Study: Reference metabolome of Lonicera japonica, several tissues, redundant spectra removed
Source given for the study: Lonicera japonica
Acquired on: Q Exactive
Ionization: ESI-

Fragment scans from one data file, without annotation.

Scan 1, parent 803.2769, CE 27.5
mass/charge:
59.0125 65.0020 68.9970 71.0126 83.0126 85.0282 89.0231 93.0332 95.0126 101.0232 107.0127 125.0233 135.0441 151.0027 155.0339 167.0337 186.0680 191.0553 212.0470 284.0326 285.0399 297.1493 309.0408 315.1598 325.1441 341.1395 343.1548 367.1542 369.1342 370.1367 391.1554 449.1577 467.1704 571.2732 785.2659 803.2761
Intensity:
7 11 5 5 6 5 5 7 7 10 12 36 6 31 16 5 6 36 9 9 7 18 9 11 7 10 19 5 60 7 7 5 6 5 23 100

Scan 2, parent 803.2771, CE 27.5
mass/charge:
59.0125 61.9870 65.0020 68.9970 71.0125 83.0126 85.0282 89.0231 93.0333 95.0128 96.9588 101.0232 107.0127 119.0489 125.0234 151.0028 155.0341 173.0453 186.0686 191.0554 192.0584 212.0472 284.0335 285.0408 297.1492 309.0414 315.1604 325.1442 341.1392 343.1550 367.1558 369.1340 370.1383 477.1555 785.2653 803.2760
Intensity:
8 9 11 5 7 6 6 5 9 7 11 12 13 5 37 32 12 5 5 39 5 8 8 6 19 11 10 7 11 17 6 54 5 5 20 100

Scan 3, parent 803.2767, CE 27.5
mass/charge:
59.0125 61.9870 65.0019 68.9968 71.0125 85.0281 93.0334 95.0126 101.0233 107.0126 125.0234 133.0286 135.0443 137.0233 151.0027 155.0341 177.0184 191.0553 192.0590 212.0474 284.0320 285.0403 295.0580 297.1490 309.0406 315.1594 341.1386 343.1546 369.1341 477.1548 495.1650 514.1019 571.2764 706.1651 785.2649 803.2757
Intensity:
8 17 10 7 8 8 9 7 14 15 38 7 6 10 32 21 21 49 8 7 11 40 7 15 7 9 9 14 50 7 10 9 7 7 19 100

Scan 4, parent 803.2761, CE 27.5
mass/charge:
59.0125 65.0020 71.0127 78.9577 85.0281 89.0231 93.0333 101.0232 107.0129 108.0209 119.0488 125.0234 133.0286 135.0442 136.0471 151.0027 152.9950 161.0234 173.0447 179.0344 191.0553 192.0585 284.0320 285.0403 305.0440 308.0327 309.0406 322.0480 325.1436 353.0876 369.1350 433.1279 451.1395 495.1664 597.2292 803.2795
Intensity:
7 6 6 12 8 5 9 5 9 4 5 10 5 26 4 22 7 6 6 7 45 9 6 11 4 6 10 5 5 4 8 10 16 10 5 100

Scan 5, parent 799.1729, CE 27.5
mass/charge:
59.0125 85.0282 87.0074 93.0333 127.0389 133.0282 149.0234 150.0314 151.0030 161.0234 165.0547 173.0447 191.0553 192.0588 195.0654 255.0296 256.0367 283.0246 284.0321 285.0399 317.0123 351.0707 353.0872 445.0560 446.0587 447.0925 607.1084 608.1121
Intensity:
2 15 2 7 4 3 2 3 2 38 3 3 100 4 4 30 11 36 28 21 3 2 4 97 13 3 25 4

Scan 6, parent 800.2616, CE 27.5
mass/charge:
61.9870 191.0554
Intensity:
100 3

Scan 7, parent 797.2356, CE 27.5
mass/charge:
58.0047 59.0126 69.0333 71.0126 72.9917 73.0282 75.0074 83.0127 85.0283 89.0232 93.0333 95.0129 95.0492 97.0283 101.0233 107.0492 109.0285 113.0234 119.0341 119.0490 121.0285 123.0442 135.0439 137.0236 137.0600 139.0392 149.0598 151.0391 157.0495 163.0396 181.0504 183.0296 193.0500 199.0608 373.1140 423.1143
Intensity:
8 100 49 93 15 13 16 5 19 64 15 8 11 49 58 27 8 27 21 13 11 16 7 9 16 10 8 6 9 10 16 7 11 40 24 8

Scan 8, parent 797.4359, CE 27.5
mass/charge:
63.9611 71.0124 73.0282 78.9846 79.9560 80.9639 85.0281 87.0074 94.9796 97.0283 101.0231 106.9796 122.9744 125.0232 134.9751 136.9903 148.9903 152.9854 164.9854 206.9964 209.1177 225.0067 255.2325 541.1974 797.4354
Intensity:
2 6 1 5 9 62 2 3 13 2 1 2 2 3 4 2 6 5 9 2 1 18 1 2 100

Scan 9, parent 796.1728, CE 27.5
mass/charge:
63.0227 65.0019 71.0124 93.0334 97.0281 107.0127 123.0438 125.0232 133.0281 151.0028 177.0183 191.0342 191.0551 192.0587 234.0555 274.0508 276.0669 282.0781 320.0575 325.0352 346.0347 400.0818 428.0778 442.0935 460.1015 472.0655 504.0940 505.0947 558.1069 572.1149 590.1310 591.1370 634.1176 666.1470 667.1480 752.1825
Intensity:
5 10 5 7 12 12 6 14 5 39 26 14 48 5 5 6 20 6 9 7 16 9 22 13 10 12 90 10 8 7 78 14 5 100 26 7

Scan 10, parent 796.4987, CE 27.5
mass/charge:
59.0125 61.9870 75.0075 78.9578 80.9640 83.0127 83.0489 96.9684 124.9999 125.0961 152.9950 163.1117 168.0422 191.1074 207.1021 209.1179 210.1207 223.1337 224.0686 225.1127 226.1213 227.1285 241.0114 241.1443 242.1476 255.2328 256.2367 480.3108 619.3635 645.3781 690.4359 704.4508 705.4542 722.4615 723.4655 779.3953
Intensity:
17 5 7 64 12 6 8 5 5 6 12 8 6 8 5 88 6 10 5 4 7 9 8 66 4 100 10 7 9 7 10 58 14 44 9 10

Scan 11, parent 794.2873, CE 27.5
mass/charge:
61.9870
Intensity:
100

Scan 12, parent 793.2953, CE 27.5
mass/charge:
61.9870 73.0282 99.9245 116.9274 116.9712 117.0182 117.9275
Intensity:
4 3 10 100 3 6 5
